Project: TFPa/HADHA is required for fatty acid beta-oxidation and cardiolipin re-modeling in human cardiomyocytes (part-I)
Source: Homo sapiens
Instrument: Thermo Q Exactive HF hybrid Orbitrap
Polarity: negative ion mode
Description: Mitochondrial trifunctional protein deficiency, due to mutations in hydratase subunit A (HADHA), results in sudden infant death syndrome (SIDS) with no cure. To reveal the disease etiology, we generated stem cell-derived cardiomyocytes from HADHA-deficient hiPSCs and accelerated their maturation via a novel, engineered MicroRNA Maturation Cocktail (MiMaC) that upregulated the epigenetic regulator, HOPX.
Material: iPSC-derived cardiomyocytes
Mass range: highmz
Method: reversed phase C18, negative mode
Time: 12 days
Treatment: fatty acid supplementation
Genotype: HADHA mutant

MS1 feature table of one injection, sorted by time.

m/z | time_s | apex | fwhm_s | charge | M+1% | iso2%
1317.053 | 21 | 4.8e4 | 1 | 1 | 48 | 29
1301.085 | 21 | 3.2e4 | 2 | 1 | 46 | -
1323.066 | 21 | 2.5e4 | 1 | - | - | -
1273.089 | 21 | 1.6e5 | 1 | 1 | 49 | 23
1246.133 | 21 | 1.1e5 | 1 | 2 | 91 | -
1257.625 | 21 | 8.9e4 | 1 | 2 | 201 | -
1265.108 | 21 | 8.6e4 | 1 | 2 | 78 | -
1276.095 | 21 | 8.5e4 | 1 | 1 | 53 | -
1268.114 | 21 | 8.1e4 | 1 | 1 | 40 | -
1254.117 | 21 | 7.8e4 | 1 | 2 | 83 | -
1295.069 | 21 | 7.4e4 | 1 | 1 | 53 | -
1268.615 | 21 | 6.1e4 | 1 | 1 | 29 | -
1235.643 | 21 | 5.8e4 | 1 | - | - | -
1276.597 | 21 | 5.8e4 | 1 | 2 | 78 | -
1243.125 | 21 | 4.8e4 | 1 | 2 | 88 | -
1284.077 | 21 | 4.5e4 | 1 | 1 | 78 | 49
1561.169 | 21 | 4.5e4 | 1 | - | - | -
1273.591 | 21 | 4.4e4 | 1 | 2 | 182 | -
1590.619 | 21 | 3.9e4 | 1 | 2 | 98 | -
1279.607 | 21 | 3.9e4 | 1 | 2 | 237 | -
1571.650 | 21 | 3.8e4 | 1 | 2 | 108 | -
1262.102 | 21 | 3.7e4 | 1 | - | - | -
1579.630 | 21 | 3.4e4 | 1 | 2 | 102 | -
1582.641 | 21 | 3.1e4 | 1 | 2 | 123 | -
1290.065 | 21 | 3.1e4 | 1 | - | - | -
1587.615 | 21 | 2.9e4 | 1 | - | - | -
1550.679 | 21 | 2.9e4 | 1 | - | - | -
1601.612 | 21 | 2.8e4 | 0 | 1 | 90 | -
1569.653 | 21 | 2.5e4 | 1 | - | - | -
1558.167 | 21 | 2.4e4 | 1 | - | - | -
1598.604 | 21 | 2.4e4 | 1 | 2 | 108 | -
1924.131 | 21 | 2.2e4 | 1 | 1 | 92 | -
1594.141 | 21 | 2.2e4 | 1 | - | - | -
1908.166 | 21 | 2.2e4 | 1 | - | - | -
1842.225 | 21 | 1.5e5 | 1 | 1 | 69 | 38
1864.204 | 21 | 1.1e5 | 1 | 1 | 60 | 33
1801.196 | 21 | 1.1e5 | 1 | 1 | 56 | -
1225.618 | 21 | 7.2e4 | 1 | 2 | 76 | -
1236.607 | 21 | 6.1e4 | 1 | 1 | 50 | -
1233.603 | 21 | 5.0e4 | 1 | 2 | 77 | -
1886.186 | 21 | 4.8e4 | 1 | 1 | 69 | -
1244.591 | 21 | 4.8e4 | 1 | 2 | 81 | -
1529.163 | 21 | 4.7e4 | 1 | 2 | 98 | -
1550.181 | 21 | 4.5e4 | 1 | - | - | -
1518.174 | 21 | 4.3e4 | 1 | - | - | -
1247.599 | 21 | 4.1e4 | 1 | 1 | 57 | -
1222.612 | 21 | 3.7e4 | 1 | - | - | -
1569.146 | 21 | 3.7e4 | 1 | - | - | -
1540.155 | 21 | 3.6e4 | 1 | 2 | 124 | -
1551.641 | 21 | 3.3e4 | 1 | - | - | -
1548.133 | 21 | 3.3e4 | 1 | - | - | -
1214.629 | 21 | 3.2e4 | 1 | - | - | -
1559.623 | 21 | 2.9e4 | 1 | - | - | -
1548.632 | 21 | 2.8e4 | 1 | - | - | -
1902.154 | 21 | 2.7e4 | 1 | - | - | -
1248.102 | 21 | 2.7e4 | 1 | 2 | 85 | -
1241.587 | 21 | 2.7e4 | 1 | - | - | -
1896.140 | 21 | 2.7e4 | 1 | 1 | 76 | -
1537.648 | 21 | 2.6e4 | 1 | - | - | -
1874.161 | 21 | 2.6e4 | 1 | 1 | 94 | -
1578.109 | 21 | 2.5e4 | 1 | - | - | -
1223.112 | 21 | 2.4e4 | 1 | - | - | -
1581.100 | 21 | 2.2e4 | 1 | 1 | 81 | -
1216.096 | 21 | 1.9e5 | 1 | 1 | 40 | 14
1823.176 | 21 | 8.3e4 | 1 | 1 | 68 | 35
1760.169 | 21 | 5.3e4 | 1 | 1 | 70 | -
1782.148 | 21 | 5.0e4 | 1 | 1 | 81 | -
1232.061 | 21 | 4.5e4 | 1 | 1 | 36 | -
1255.581 | 21 | 3.5e4 | 1 | 2 | 93 | -
1224.075 | 21 | 2.9e4 | 1 | - | - | -
1508.649 | 21 | 2.9e4 | 1 | 1 | 99 | -
1804.132 | 21 | 2.8e4 | 1 | - | - | -
1498.159 | 21 | 2.8e4 | 1 | - | - | -
1846.158 | 21 | 2.5e4 | 1 | - | - | -
1520.143 | 21 | 2.2e4 | 1 | - | - | -
1530.648 | 21 | 2.2e4 | 1 | - | - | -
1841.191 | 21 | 2.2e4 | 1 | - | - | -
1238.076 | 22 | 8.4e4 | 1 | 1 | 37 | -
1857.222 | 22 | 3.1e4 | 1 | 1 | 93 | -
1314.060 | 22 | 2.7e4 | 2 | - | - | -
1682.221 | 22 | 2.2e4 | 1 | - | - | -
1291.168 | 22 | 1.8e5 | 1 | 1 | 49 | 17
1269.187 | 22 | 1.5e5 | 1 | 1 | 49 | 22
1313.150 | 22 | 1.3e5 | 1 | 1 | 42 | 20
1250.142 | 22 | 1.1e5 | 1 | 1 | 48 | 17
1228.161 | 22 | 9.0e4 | 1 | 1 | 43 | 21
1272.123 | 22 | 7.1e4 | 1 | - | - | -
1307.132 | 22 | 3.0e4 | 1 | 1 | 55 | 25
1389.135 | 22 | 2.2e4 | 1 | 1 | 66 | -
1347.196 | 22 | 7.3e4 | 1 | 1 | 58 | 27
1325.214 | 22 | 8.4e4 | 1 | 1 | 53 | 20
1548.269 | 22 | 2.9e4 | 1 | 1 | 54 | 31
1507.245 | 22 | 2.7e4 | 1 | - | - | -
1570.252 | 22 | 2.4e4 | 1 | 1 | 70 | -
1377.387 | 23 | 3.5e4 | 1 | 1 | 44 | 20
1261.323 | 23 | 3.4e4 | 2 | 1 | 58 | 25
1227.281 | 23 | 2.5e4 | 1 | 1 | 41 | -
1433.413 | 23 | 2.4e4 | 2 | 1 | 54 | -
1399.367 | 23 | 2.2e4 | 1 | 1 | 58 | 26
1336.357 | 23 | 2.5e4 | 1 | 1 | 49 | -
